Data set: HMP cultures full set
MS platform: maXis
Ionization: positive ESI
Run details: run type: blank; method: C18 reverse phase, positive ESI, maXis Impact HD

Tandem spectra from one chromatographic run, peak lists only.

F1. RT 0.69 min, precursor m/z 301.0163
84.9600,15;103.0499,11;108.0677,9;141.9900,11;177.1036,11;181.0590,11;185.0805,33;186.0930,32;187.0869,11;204.0338,15;221.0607,100;222.0661,21;224.0632,10;285.0627,12

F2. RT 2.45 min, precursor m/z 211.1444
86.0942,23;98.0602,3;108.0441,3;114.0896,7;137.0723,3;138.1263,6;154.0708,4;155.1475,2;156.0172,6;156.9618,3;183.1470,3;185.1266,3;203.9862,6;211.1456,100

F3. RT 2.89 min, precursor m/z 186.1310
79.0195,23;81.0168,15;86.0948,11;93.0285,14;107.0522,11;127.0936,39;155.0486,10;156.9797,13;161.9156,11;163.1141,100;163.9625,12;176.0172,11;181.1280,29;181.9845,11

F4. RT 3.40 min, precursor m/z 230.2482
95.0850,7;122.0819,3;149.9690,7;182.1001,9;183.1161,7;197.0152,6;204.0204,7;207.9712,10;217.0341,6;230.2497,100

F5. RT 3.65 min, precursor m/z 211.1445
86.0985,12;98.0601,6;114.0979,3;123.0553,4;129.0977,3;129.9703,6;138.1217,4;154.0716,7;154.0947,3;165.1421,3;183.1487,12;194.1148,5;200.0311,5;211.1458,100

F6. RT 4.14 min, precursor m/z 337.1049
84.9599,4;140.8948,4;233.1995,4;240.0854,5;256.8858,5;258.0371,5;285.1099,4;297.0955,4;316.1090,4;331.1123,17;332.1238,4;333.6779,4;335.0182,4;337.1069,100

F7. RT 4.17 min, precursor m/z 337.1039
164.9824,11;230.0318,11;232.0183,11;273.0760,8;287.1268,8;289.0967,10;316.1049,9;319.2240,8;324.9176,10;325.0330,9;330.0905,8;331.1141,15;332.1267,8;337.1083,100

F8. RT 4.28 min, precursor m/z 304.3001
84.9593,6;91.0521,4;164.9846,4;212.2372,22;213.2501,4;215.0856,4;222.9307,6;231.1073,3;238.8189,5;257.0459,4;279.1538,4;299.8990,3;302.3094,3;304.3019,100

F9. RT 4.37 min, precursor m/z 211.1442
86.0960,12;87.0986,2;135.0964,3;138.1261,6;141.0988,3;154.0757,7;155.1572,7;156.1600,2;167.1152,3;183.1268,4;183.1546,5;185.1593,2;209.1320,2;211.1459,100

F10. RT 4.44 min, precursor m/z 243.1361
98.0603,14;120.0819,12;122.9043,7;156.0422,5;163.1380,8;166.0255,5;180.9982,7;189.0661,6;195.9658,8;200.9545,8;228.1012,9;241.2147,7;243.1333,100

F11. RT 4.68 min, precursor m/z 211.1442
84.9571,4;86.0948,20;87.0979,4;126.1260,5;146.0638,5;149.0078,4;150.0141,5;151.0320,5;155.0744,11;165.1413,4;167.1440,6;183.1454,8;185.1605,5;211.1468,100

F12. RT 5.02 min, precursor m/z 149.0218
121.0301,11;132.0044,3;149.0241,100

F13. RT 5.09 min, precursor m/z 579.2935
149.0226,8;214.0154,7;247.9954,7;292.8946,8;301.1450,100;302.1495,18;303.1527,17;316.1884,7;316.3560,12;404.4265,13;440.0054,11;444.4588,12;478.9349,11;517.6729,10

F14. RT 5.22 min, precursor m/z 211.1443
98.0623,12;99.0591,5;119.9639,6;137.0923,6;137.1525,5;138.1264,6;147.9393,5;148.0450,7;154.0716,8;161.0479,5;169.0781,4;183.1419,17;199.1189,6;211.1454,100

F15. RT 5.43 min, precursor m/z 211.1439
86.0981,14;87.0998,6;98.0585,18;106.9446,7;128.9839,5;135.1025,6;138.1294,9;149.0098,6;153.0234,5;153.0643,5;155.1546,5;187.1190,6;189.0814,4;211.1471,100

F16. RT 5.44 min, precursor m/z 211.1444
86.0958,12;97.0629,4;125.9837,5;138.1286,11;149.9443,4;151.9845,5;154.0726,12;155.1578,5;169.0291,5;183.0188,6;183.1471,18;199.1325,5;211.1456,100

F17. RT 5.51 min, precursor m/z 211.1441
86.0941,20;98.0572,5;149.0044,7;155.0831,4;166.1305,6;167.0261,9;168.0685,5;172.1010,6;183.1518,13;184.8384,4;186.9627,2;194.1164,5;211.1455,100

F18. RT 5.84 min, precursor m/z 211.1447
86.0943,24;98.0478,4;98.0621,8;114.0882,3;115.0872,3;145.0763,2;149.9502,2;151.0577,3;156.9913,3;162.0093,4;171.0884,3;183.1515,4;187.1288,3;211.1456,100

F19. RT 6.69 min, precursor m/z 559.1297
115.0371,7;182.8951,5;209.0099,5;218.9904,7;223.8668,5;225.0358,11;300.0455,6;360.7755,6;364.2680,6;371.1011,11;373.1013,7;401.2930,5;517.1819,6;559.1277,100

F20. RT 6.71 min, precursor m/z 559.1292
182.9771,2;223.0634,2;224.0615,3;225.0364,2;286.0355,2;299.0736,3;300.0547,2;301.0557,4;302.0437,2;320.8515,2;352.8064,2;357.0681,6;373.1027,4;559.1306,100

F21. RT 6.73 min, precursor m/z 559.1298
193.9125,7;223.0714,12;225.0672,9;227.0409,7;245.0079,8;301.2107,8;356.0844,6;457.1328,7;460.2653,6;494.8166,6;497.0481,6;518.9584,9;541.3969,8;559.1314,100

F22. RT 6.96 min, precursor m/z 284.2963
81.0685,7;83.0854,6;102.0905,9;116.9667,6;135.1136,10;169.9517,8;208.9704,6;211.1412,10;224.2741,7;242.2430,9;254.8834,9;261.8967,13;279.9039,6;284.2975,100

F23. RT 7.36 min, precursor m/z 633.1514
223.0655,7;225.0629,7;226.0391,4;229.0313,4;267.0116,4;287.0095,4;299.0609,5;301.0622,5;344.9888,3;357.0581,5;359.0710,4;622.1917,3;631.4615,5;633.1500,100

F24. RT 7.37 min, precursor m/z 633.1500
184.8941,4;225.0449,3;226.0396,5;227.0317,4;284.0521,4;286.0081,5;287.0042,5;300.0630,6;301.0618,4;355.0587,4;373.1005,7;374.0946,5;621.5258,4;633.1469,100

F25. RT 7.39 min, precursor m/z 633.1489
147.9933,9;162.9028,8;186.8880,6;219.0258,8;225.0558,12;256.0594,8;283.0326,6;295.0895,10;356.0702,7;371.1030,6;499.9530,6;562.6732,6;616.2181,6;633.1522,100

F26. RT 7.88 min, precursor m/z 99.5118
80.9384,24;88.0012,35;89.0040,33;97.0107,100;98.0072,95

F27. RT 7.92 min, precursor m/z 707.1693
223.0628,4;299.0673,5;299.0846,5;300.0756,5;355.0760,4;356.0731,5;357.0715,4;371.1091,4;372.0988,5;373.1024,4;445.1206,4;446.1247,4;447.1198,7;707.1666,100

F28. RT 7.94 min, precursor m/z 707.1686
224.0605,3;233.1341,5;285.0100,5;286.0074,4;299.0620,7;300.0723,4;357.0755,5;371.1135,6;373.0978,4;374.0976,6;400.9778,4;431.0853,5;544.0149,4;707.1698,100

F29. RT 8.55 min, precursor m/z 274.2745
80.9454,5;89.0821,10;107.9660,7;212.2520,5;217.1571,6;230.0726,10;231.1542,5;233.0632,9;233.1357,9;238.0762,5;243.8927,6;254.2497,5;270.9221,6;274.2767,100

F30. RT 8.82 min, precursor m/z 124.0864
84.0458,3;124.0865,100

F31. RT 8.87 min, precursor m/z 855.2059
149.0455,9;285.0129,18;299.0622,11;355.0733,23;357.0704,12;359.0319,10;371.0996,23;372.0975,36;373.1003,16;429.0880,11;445.1258,9;446.1176,12;447.1172,11;855.2063,100

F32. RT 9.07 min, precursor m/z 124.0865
116.9734,3;124.0867,100

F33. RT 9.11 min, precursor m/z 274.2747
85.1004,8;121.0909,4;191.8888,5;235.1293,8;256.2611,5;272.1888,4;272.2509,4;274.2767,100

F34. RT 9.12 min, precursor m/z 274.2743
88.0770,12;102.0937,6;106.0866,7;110.0783,7;125.9726,6;233.8974,4;234.1341,5;255.2495,6;256.2699,4;259.1085,7;274.2769,100

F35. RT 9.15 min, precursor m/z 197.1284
100.0763,5;105.0698,7;109.0564,5;113.0712,7;122.1111,7;123.0788,5;124.0774,12;154.0730,5;197.1298,100

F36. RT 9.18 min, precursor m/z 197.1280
100.0782,6;113.0698,3;141.1370,3;154.0742,8;155.0769,4;168.9825,5;169.1185,3;169.1399,11;197.1297,100

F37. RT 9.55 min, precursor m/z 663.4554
251.0509,13;327.0768,48;383.1436,31;384.1377,13;439.2064,100;440.2079,22;495.2657,54;496.2743,22;551.3324,30;552.3265,17;607.3970,83;608.3940,38;661.4541,13;663.4586,70

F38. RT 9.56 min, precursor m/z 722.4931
251.0460,8;327.0804,22;383.1400,12;439.2022,33;440.2154,6;495.2678,51;496.2630,6;551.3278,9;607.3885,14;663.4551,58;664.4603,22;685.4366,100;686.4373,37;687.4485,5

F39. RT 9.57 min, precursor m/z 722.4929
251.0491,9;327.0771,28;383.1522,8;439.2035,20;440.2053,10;495.2646,35;496.2599,9;551.3320,8;552.3400,6;607.3961,13;663.4573,57;664.4557,29;685.4386,100;686.4402,50

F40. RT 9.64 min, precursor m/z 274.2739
88.0750,12;274.2714,100

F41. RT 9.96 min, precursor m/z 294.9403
90.9759,100;127.9970,7;155.0843,8;158.9626,41;160.0388,10;191.0923,8;205.1062,11;218.1073,7;226.9510,17;234.1389,9;250.8880,7;254.0779,6;276.1966,7;293.0918,7

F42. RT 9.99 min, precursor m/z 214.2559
90.9786,8;129.0506,10;157.0602,12;159.0962,13;214.2564,100

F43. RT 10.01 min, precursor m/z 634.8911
90.9788,34;101.0732,4;158.9666,53;207.0468,5;216.9289,5;226.9572,100;227.9586,10;294.9443,4;354.9053,5;362.9342,26;363.9403,7;430.9234,19;438.2772,4;631.4007,4
